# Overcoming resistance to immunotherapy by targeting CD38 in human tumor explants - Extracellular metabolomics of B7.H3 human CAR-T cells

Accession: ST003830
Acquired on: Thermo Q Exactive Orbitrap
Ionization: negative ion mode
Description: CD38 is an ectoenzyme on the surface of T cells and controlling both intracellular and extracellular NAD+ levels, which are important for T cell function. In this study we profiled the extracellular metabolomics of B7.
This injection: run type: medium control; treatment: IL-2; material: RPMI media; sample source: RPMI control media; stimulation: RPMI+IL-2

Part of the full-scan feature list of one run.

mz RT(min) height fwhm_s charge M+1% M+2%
286.134 1.59 2.4e5 13 - - -
166.054 1.61 1.7e6 15 - - -
272.620 1.61 4.8e5 13 - - -
868.573 1.61 3.1e5 13 1 56 -
489.276 1.61 2.9e5 8 1 33 -
655.422 1.61 2.4e5 11 1 52 -
457.225 1.63 2.9e5 8 - - -
820.572 1.65 6.0e5 15 1 65 -
128.035 1.65 5.9e5 28 - - -
258.121 1.65 3.1e5 12 2 23 -
870.589 1.65 3.0e5 14 1 61 -
467.304 1.65 2.8e5 14 - - -
365.246 1.65 2.2e5 15 - - -
96.009 1.65 2.0e5 58 - - -
272.118 1.67 1.8e6 13 - - -
311.295 1.67 7.4e5 14 1 17 -
107.036 1.67 7.3e5 9 - - -
465.288 1.67 6.9e5 13 1 44 -
421.226 1.67 5.1e5 13 - - -
232.924 1.67 4.8e5 8 - - -
163.062 1.67 4.8e5 3 - - -
145.051 1.67 4.5e5 8 - - -
280.116 1.67 4.0e5 12 - - -
671.143 1.67 3.8e5 12 - - -
134.894 1.67 3.8e5 12 - - -
109.040 1.67 3.7e5 97 - - -
121.052 1.67 3.6e5 3 - - -
569.244 1.67 3.6e5 14 - - -
239.148 1.67 3.4e5 14 - - -
132.056 1.67 3.3e5 6 - - -
848.605 1.67 3.2e5 9 1 38 -
136.051 1.67 3.0e5 9 - - -
393.277 1.67 2.9e5 13 - - -
148.051 1.67 2.9e5 9 - - -
122.036 1.67 2.9e5 10 - - -
894.589 1.67 2.7e5 16 1 46 -
171.067 1.67 2.6e5 5 - - -
395.150 1.67 2.6e5 13 - - -
120.056 1.67 2.4e5 10 - - -
157.052 1.67 2.4e5 3 - - -
134.036 1.67 2.3e5 24 - - -
125.035 1.67 2.1e5 7 - - -
175.062 1.67 2.1e5 6 - - -
121.040 1.67 2.0e5 3 - - -
274.124 1.69 1.7e6 15 2 31 -
255.221 1.69 6.7e5 14 - - -
485.133 1.69 5.8e5 17 - - -
547.260 1.69 4.8e5 12 1 25 -
313.078 1.69 4.7e5 15 1 24 -
222.093 1.69 3.5e5 9 - - -
499.148 1.69 3.2e5 9 1 28 -
357.300 1.69 2.8e5 13 - - -
397.226 1.69 2.6e5 16 - - -
260.108 1.69 2.2e5 14 - - -
131.036 1.69 2.0e5 24 - - -
124.051 1.69 1.9e5 17 - - -
329.248 1.71 9.1e5 15 1 33 -
266.118 1.71 8.0e5 14 2 24 -
283.280 1.71 6.6e5 14 - - -
435.957 1.71 6.5e5 10 - - -
309.173 1.71 6.5e5 13 1 22 -
323.189 1.71 6.2e5 13 - - -
225.132 1.71 5.6e5 13 2 32 -
451.272 1.71 4.6e5 12 - - -
353.200 1.71 4.4e5 12 - - -
471.118 1.71 4.4e5 15 - - -
367.215 1.71 4.1e5 14 - - -
351.161 1.71 3.0e5 9 - - -
846.589 1.71 2.9e5 19 - - -
411.242 1.71 2.6e5 12 - - -
818.557 1.71 2.1e5 17 - - -
463.224 1.71 2.0e5 12 - - -
337.145 1.71 2.0e5 12 - - -
430.197 1.71 1.9e5 14 - - -
582.227 1.71 1.9e5 17 - - -
327.232 1.73 2.3e6 14 1 25 -
279.163 1.73 2.1e6 12 1 13 -
374.244 1.73 1.6e6 13 1 23 -
269.248 1.73 6.2e5 17 1 19 -
327.163 1.73 5.6e5 13 - - -
763.563 1.73 4.3e5 17 - - -
388.155 1.73 3.8e5 14 1 35 -
258.103 1.73 3.3e5 10 - - -
329.269 1.73 3.0e5 17 - - -
267.232 1.73 2.4e5 15 - - -
686.422 1.73 2.4e5 9 - - -
339.163 1.73 1.9e5 15 - - -
303.232 1.75 2.2e6 13 1 19 -
309.152 1.75 1.3e6 12 1 18 44
283.137 1.75 1.3e6 12 1 26 -
281.124 1.75 9.2e5 15 2 28 -
301.216 1.75 7.6e5 13 1 27 -
323.168 1.75 7.0e5 13 1 26 -
283.277 1.75 4.8e5 14 - - -
345.243 1.75 4.3e5 12 - - -
325.147 1.75 4.2e5 8 - - -
311.183 1.75 3.9e5 13 - - -
403.306 1.75 3.9e5 15 - - -
385.178 1.75 3.8e5 13 - - -
269.121 1.75 3.2e5 9 - - -
451.253 1.75 2.8e5 15 - - -
370.128 1.75 2.5e5 13 2 59 -
133.066 1.75 2.3e5 16 - - -
347.279 1.75 2.2e5 13 - - -
349.204 1.75 2.1e5 13 - - -
381.135 1.75 1.9e5 12 - - -
76.970 1.76 1.7e6 55 - - -
279.232 1.76 1.3e6 15 1 26 -
283.110 1.76 1.2e6 10 - - -
295.137 1.76 1.0e6 12 1 19 40
297.243 1.76 9.2e5 16 - - -
343.227 1.76 6.8e5 12 1 25 -
183.011 1.76 5.6e5 14 - - -
305.248 1.76 5.3e5 14 - - -
429.194 1.76 3.9e5 18 - - -
311.132 1.76 3.4e5 9 - - -
267.108 1.76 3.2e5 12 - - -
240.058 1.76 3.1e5 10 - - -
341.179 1.76 3.1e5 12 - - -
277.217 1.76 3.0e5 8 - - -
248.079 1.76 3.0e5 13 - - -
297.116 1.76 2.8e5 9 - - -
283.101 1.76 2.2e5 10 - - -
207.069 1.76 2.1e5 10 - - -
251.201 1.76 2.1e5 10 - - -
317.211 1.76 2.1e5 12 - - -
255.339 1.76 2.0e5 9 - - -
407.164 1.78 2.1e6 10 1 22 -
379.215 1.78 8.4e5 12 1 21 -
361.238 1.78 8.2e5 13 1 30 -
337.053 1.78 6.7e5 9 1 24 -
319.227 1.78 6.4e5 12 1 22 -
280.952 1.78 4.1e5 6 - - -
241.217 1.78 3.9e5 15 - - -
221.085 1.78 3.6e5 10 - - -
229.082 1.78 2.6e5 10 - - -
295.227 1.78 2.6e5 14 - - -
399.221 1.78 2.3e5 10 - - -
255.342 1.78 2.2e5 15 - - -
253.217 1.80 1.5e6 15 1 19 -
359.222 1.80 9.9e5 13 1 24 -
223.028 1.80 9.7e5 13 - - -
279.123 1.80 9.7e5 16 - - -
293.644 1.80 8.5e5 15 2 30 -
277.144 1.80 8.3e5 10 - - -
337.238 1.80 4.0e5 12 - - -
239.140 1.80 4.0e5 23 - - -
239.129 1.80 3.9e5 16 - - -
313.148 1.80 3.2e5 8 - - -
205.159 1.80 3.1e5 13 - - -
269.085 1.80 2.4e5 8 - - -
216.074 1.80 2.3e5 7 - - -
329.186 1.80 2.2e5 10 - - -
293.121 1.80 2.1e5 8 - - -
343.285 1.80 2.1e5 12 - - -
196.112 1.80 2.0e5 10 - - -
307.137 1.80 2.0e5 8 - - -
239.059 1.82 2.0e6 12 - - -
227.201 1.82 1.6e6 17 1 15 -
269.211 1.82 1.0e6 15 1 18 -
231.069 1.82 9.5e5 7 - - -
189.104 1.82 6.9e5 12 - - -
335.222 1.82 6.4e5 14 1 32 -
483.251 1.82 5.8e5 15 - - -
257.175 1.82 5.4e5 12 - - -
311.222 1.82 4.0e5 13 - - -
482.175 1.82 3.8e5 12 - - -
299.258 1.82 3.6e5 15 - - -
483.297 1.82 2.5e5 12 - - -
298.246 1.82 2.0e5 14 - - -
216.124 1.84 1.1e6 10 - - -
271.227 1.84 6.0e5 13 - - -
604.328 1.84 5.1e5 9 - - -
280.621 1.84 4.9e5 12 - - -
459.251 1.84 3.7e5 13 - - -
401.087 1.84 3.7e5 9 - - -
381.080 1.84 3.3e5 7 - - -
393.230 1.84 3.3e5 16 - - -
377.199 1.84 3.2e5 10 - - -
255.069 1.84 2.8e5 8 - - -
230.090 1.84 2.1e5 9 - - -
457.236 1.86 1.5e6 14 1 33 -
584.357 1.86 9.0e5 21 1 33 -
351.127 1.86 7.8e5 12 1 20 -
285.043 1.86 5.3e5 10 - - -
375.217 1.86 3.6e5 12 - - -
630.343 1.86 3.2e5 14 - - -
294.652 1.86 3.2e5 9 - - -
371.015 1.86 2.9e5 7 - - -
245.048 1.86 2.7e5 7 - - -
236.165 1.86 2.3e5 7 - - -
365.200 1.86 2.3e5 12 - - -
282.056 1.86 2.1e5 5 - - -
328.161 1.86 2.1e5 10 - - -
225.185 1.86 1.9e5 10 - - -
185.154 1.88 1.9e6 10 1 12 -
329.169 1.88 8.1e5 16 2 38 -
353.049 1.88 7.4e5 13 1 26 -
377.233 1.88 7.1e5 12 - - -
482.294 1.88 6.1e5 14 - - -
